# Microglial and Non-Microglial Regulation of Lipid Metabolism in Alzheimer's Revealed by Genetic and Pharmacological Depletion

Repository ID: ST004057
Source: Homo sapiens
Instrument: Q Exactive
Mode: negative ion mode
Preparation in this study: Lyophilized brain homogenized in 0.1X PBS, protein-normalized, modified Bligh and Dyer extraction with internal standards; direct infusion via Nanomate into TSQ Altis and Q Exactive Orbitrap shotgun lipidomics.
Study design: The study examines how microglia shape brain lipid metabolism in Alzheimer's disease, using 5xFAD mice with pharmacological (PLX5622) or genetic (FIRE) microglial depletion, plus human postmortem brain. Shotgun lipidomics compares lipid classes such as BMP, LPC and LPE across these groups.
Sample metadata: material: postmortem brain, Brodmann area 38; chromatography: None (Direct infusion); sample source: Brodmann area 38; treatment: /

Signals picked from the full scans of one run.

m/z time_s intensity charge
808.923 214 1.4e5 -
630.534 214 1.1e5 -
843.426 214 1.1e5 -
827.557 214 1.1e5 -
766.509 214 1.0e5 -
903.599 214 1.0e5 -
651.401 214 8.5e4 -
626.522 214 8.4e4 -
974.823 214 8.2e4 -
696.600 214 7.8e4 -
938.823 214 7.7e4 -
607.467 214 7.1e4 -
580.358 214 1.4e5 -
738.954 214 1.2e5 -
753.010 214 1.1e5 -
608.946 214 1.1e5 -
867.500 214 1.1e5 -
776.935 214 9.8e4 -
618.875 214 9.4e4 -
709.455 214 8.6e4 -
925.917 215 1.6e5 -
617.867 215 1.1e5 -
680.950 215 8.8e4 -
684.535 215 8.6e4 -
641.942 215 8.0e4 -
586.345 215 9.3e4 -
723.490 216 1.5e5 -
594.920 216 1.3e5 2
798.050 216 1.1e5 2
764.553 216 8.5e4 -
685.388 216 8.4e4 -
698.506 216 7.6e4 -
683.495 216 5.6e4 -
773.548 217 1.4e5 -
754.569 217 1.2e5 -
729.557 217 1.0e5 -
808.036 217 1.0e5 -
725.419 217 8.2e4 -
707.495 217 6.0e4 -
690.938 217 8.4e4 -
617.941 217 5.7e4 -
975.914 217 5.5e4 -
583.452 218 6.4e4 -
640.340 218 6.9e4 -
767.931 219 8.7e4 -
565.514 219 8.7e4 -
875.604 219 7.8e4 -
724.522 219 1.3e5 -
630.371 219 9.4e4 -
868.942 219 9.1e4 -
809.930 219 8.4e4 -
756.510 219 8.3e4 -
741.377 219 8.0e4 -
651.401 219 7.2e4 -
850.514 220 1.5e5 -
760.542 220 1.4e5 -
788.574 220 1.3e5 -
643.442 220 1.1e5 -
894.616 220 1.1e5 -
785.509 220 1.1e5 -
744.510 220 9.2e4 -
995.550 220 8.8e4 -
788.569 220 8.7e4 -
732.475 220 7.3e4 -
665.433 221 1.5e5 -
860.933 221 1.4e5 -
820.578 221 1.2e5 -
580.958 221 1.2e5 -
659.544 221 1.2e5 -
931.629 221 1.2e5 -
790.931 221 1.2e5 -
776.935 221 1.1e5 -
915.488 221 1.1e5 -
844.598 221 1.1e5 -
870.550 221 1.1e5 -
826.510 221 1.0e5 -
721.457 221 1.0e5 -
834.260 221 9.6e4 -
599.523 221 9.3e4 -
870.614 221 9.3e4 -
762.514 221 9.2e4 -
700.410 221 9.1e4 -
770.563 221 9.1e4 -
759.495 221 8.1e4 -
658.943 221 7.8e4 -
870.938 221 1.0e5 -
846.541 221 9.9e4 -
558.949 221 9.4e4 -
610.445 221 9.2e4 -
876.928 221 8.2e4 -
880.600 221 8.2e4 -
840.526 221 6.6e4 -
701.989 222 1.2e5 2
936.929 222 1.1e5 -
942.800 222 1.1e5 -
626.522 222 1.1e5 -
828.569 222 1.0e5 -
630.534 222 9.9e4 -
592.561 222 9.8e4 -
813.576 222 9.8e4 -
935.660 222 8.5e4 -
681.467 222 8.3e4 -
765.560 223 1.5e5 -
741.010 223 1.3e5 -
596.466 223 1.3e5 -
772.542 223 1.1e5 -
684.535 223 1.1e5 -
693.439 223 1.0e5 -
889.571 223 1.0e5 -
565.277 223 1.0e5 -
859.925 223 1.0e5 -
824.570 223 8.8e4 -
751.521 223 7.7e4 -
736.434 223 1.2e5 -
860.630 223 8.9e4 -
709.456 223 8.7e4 -
901.536 223 8.5e4 -
870.467 223 7.6e4 -
559.467 223 6.8e4 -
833.873 223 6.5e4 -
730.997 224 1.3e5 -
634.942 224 1.0e5 -
798.049 224 9.4e4 -
609.932 224 7.3e4 -
748.493 224 7.3e4 -
665.563 224 7.1e4 -
818.578 225 8.7e4 -
862.646 225 7.5e4 -
564.919 228 7.7e4 2
660.442 228 6.6e4 -
646.608 228 1.4e5 -
857.460 228 1.3e5 -
867.511 228 1.2e5 -
587.366 228 1.2e5 -
784.036 228 1.1e5 -
685.389 228 9.4e4 -
799.561 228 8.5e4 -
764.443 228 8.2e4 -
771.387 228 6.7e4 -
699.490 229 9.6e4 -
578.341 229 6.8e4 -
830.584 230 7.4e4 -
674.479 231 1.1e5 -
808.924 231 1.0e5 -
764.004 231 8.3e4 -
872.529 231 1.2e5 -
860.629 231 1.2e5 -
580.860 231 1.2e5 -
575.942 231 1.2e5 -
621.416 231 1.1e5 -
844.599 231 1.1e5 -
567.530 231 9.4e4 -
580.958 231 9.2e4 -
885.598 231 7.6e4 -
586.345 231 6.8e4 -
560.449 232 1.6e5 -
641.942 232 9.1e4 -
876.929 232 8.5e4 -
596.385 232 7.3e4 -
630.372 232 6.6e4 -
729.009 232 1.1e5 -
785.509 232 1.0e5 -
875.603 232 9.1e4 -
824.569 232 6.3e4 -
931.629 233 1.4e5 -
935.660 233 1.3e5 -
788.574 233 1.2e5 -
843.530 233 9.1e4 -
922.647 233 8.5e4 -
975.775 233 8.4e4 -
559.467 233 8.2e4 -
759.495 233 7.1e4 -
821.850 233 7.0e4 -
629.368 233 1.1e5 -
851.519 233 8.4e4 -
721.515 233 8.0e4 -
903.597 233 7.8e4 -
701.989 233 6.3e4 -
667.938 233 6.2e4 -
607.883 234 1.1e5 -
862.645 234 1.0e5 -
602.514 234 9.3e4 -
916.844 234 8.1e4 -
788.572 235 8.7e4 -
746.525 235 4.2e4 -
721.958 236 9.1e4 -
968.935 236 9.0e4 -
616.357 236 7.6e4 -
752.842 236 7.5e4 -
794.499 236 6.6e4 -
771.528 236 5.5e4 -
776.500 236 8.8e4 -
680.951 236 8.7e4 -
780.584 237 1.5e5 -
872.566 237 5.7e4 -
614.751 237 1.1e5 -
752.553 238 1.5e5 1
723.510 238 8.7e4 -
591.350 238 7.5e4 -
586.345 238 6.4e4 -
728.554 239 1.4e5 -
796.568 239 9.5e4 -
